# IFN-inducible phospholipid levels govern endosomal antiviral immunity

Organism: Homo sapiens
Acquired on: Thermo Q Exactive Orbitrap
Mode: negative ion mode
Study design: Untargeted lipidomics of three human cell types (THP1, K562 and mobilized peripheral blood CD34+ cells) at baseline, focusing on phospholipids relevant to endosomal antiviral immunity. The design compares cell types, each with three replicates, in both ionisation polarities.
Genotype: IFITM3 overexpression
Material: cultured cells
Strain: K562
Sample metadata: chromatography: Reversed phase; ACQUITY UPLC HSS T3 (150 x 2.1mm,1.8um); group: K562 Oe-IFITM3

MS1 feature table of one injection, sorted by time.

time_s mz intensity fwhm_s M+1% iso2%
848 151.040 6.8e3 30 - -
849 886.584 1.8e4 41 49 -
849 921.718 1.3e4 192 - -
849 211.063 1.2e4 192 - -
849 872.567 1.1e4 19 - -
849 794.551 9.3e3 21 - -
849 775.601 9.1e3 14 - -
849 1479.988 8.7e3 48 - -
849 325.152 8.5e3 25 - -
850 821.569 2.9e4 31 48 -
850 244.986 1.2e4 27 - -
850 371.157 1.0e4 107 - -
850 1465.974 1.0e4 112 - -
850 474.288 8.3e3 10 - -
850 183.139 8.0e3 14 - -
850 855.565 6.6e3 14 - -
850 567.393 6.4e3 8 - -
852 212.980 2.1e4 103 - -
852 370.162 1.8e4 271 - -
852 595.545 1.5e4 6 - -
852 847.586 1.3e4 33 - -
852 779.567 8.5e3 21 - -
852 155.874 7.8e3 21 - -
852 248.081 7.7e3 64 - -
853 1365.981 1.5e4 289 - -
853 1014.682 9.6e3 36 - -
853 298.248 8.6e3 34 - -
853 179.071 7.6e3 19 - -
854 831.600 2.7e4 36 - -
854 844.611 2.5e4 46 - -
854 298.944 2.2e4 79 - -
854 1205.965 1.4e4 72 - -
854 1105.971 1.4e4 66 - -
854 1305.958 1.0e4 44 - -
854 507.149 7.4e3 14 - -
856 825.621 1.3e4 238 - -
856 492.167 1.2e4 81 - -
856 874.711 8.8e3 10 - -
856 196.994 7.9e3 44 - -
857 495.444 1.6e4 6 - -
857 768.558 1.0e4 19 - -
857 404.106 8.3e3 61 - -
857 355.160 8.2e3 22 - -
857 765.582 7.0e3 17 - -
859 845.615 1.5e4 39 - -
859 210.932 1.0e4 163 - -
859 515.392 8.1e3 28 - -
860 792.581 9.8e3 26 - -
860 852.611 8.4e3 20 - -
860 980.683 8.3e3 11 - -
860 405.225 7.9e3 10 - -
860 187.134 7.9e3 15 - -
860 901.599 7.9e3 10 - -
861 936.705 2.4e4 179 - -
861 197.963 9.1e3 36 - -
861 1165.993 8.5e3 26 - -
861 311.136 8.0e3 41 - -
863 341.129 3.1e4 312 - -
863 721.454 3.0e4 231 - -
863 237.951 1.6e4 171 - -
863 295.229 1.1e4 149 - -
863 232.931 7.6e3 9 - -
863 215.166 5.7e3 11 - -
864 837.562 9.0e3 7 - -
864 756.468 8.7e3 11 - -
866 212.006 2.3e4 259 - -
866 937.634 1.2e4 183 - -
866 753.552 8.3e3 31 - -
866 227.042 7.4e3 7 - -
866 219.978 6.7e3 8 - -
866 373.012 6.6e3 14 - -
867 238.949 1.3e4 178 - -
867 422.208 8.9e3 16 - -
867 615.541 7.8e3 44 - -
867 197.021 7.8e3 49 - -
867 385.174 7.7e3 9 - -
867 955.628 7.2e3 28 - -
867 437.110 6.6e3 12 - -
868 527.292 9.0e3 56 - -
868 228.951 8.0e3 66 - -
868 511.185 7.3e3 8 - -
868 316.923 7.0e3 19 - -
869 717.574 9.8e3 48 - -
871 178.880 1.4e4 114 - -
871 268.070 1.4e4 166 - -
871 723.582 1.3e4 8 - -
871 1001.811 8.7e3 10 - -
871 567.393 8.5e3 16 - -
871 239.946 6.4e3 35 - -
872 627.535 2.3e4 6 - -
872 160.072 9.4e3 98 - -
872 938.707 9.3e3 99 - -
872 915.694 9.1e3 19 - -
872 878.561 7.6e3 16 - -
872 252.948 6.6e3 19 - -
874 879.611 2.2e4 236 - -
874 979.681 1.1e4 107 - -
874 238.970 1.1e4 60 - -
874 761.385 7.6e3 8 - -
874 179.071 7.2e3 5 - -
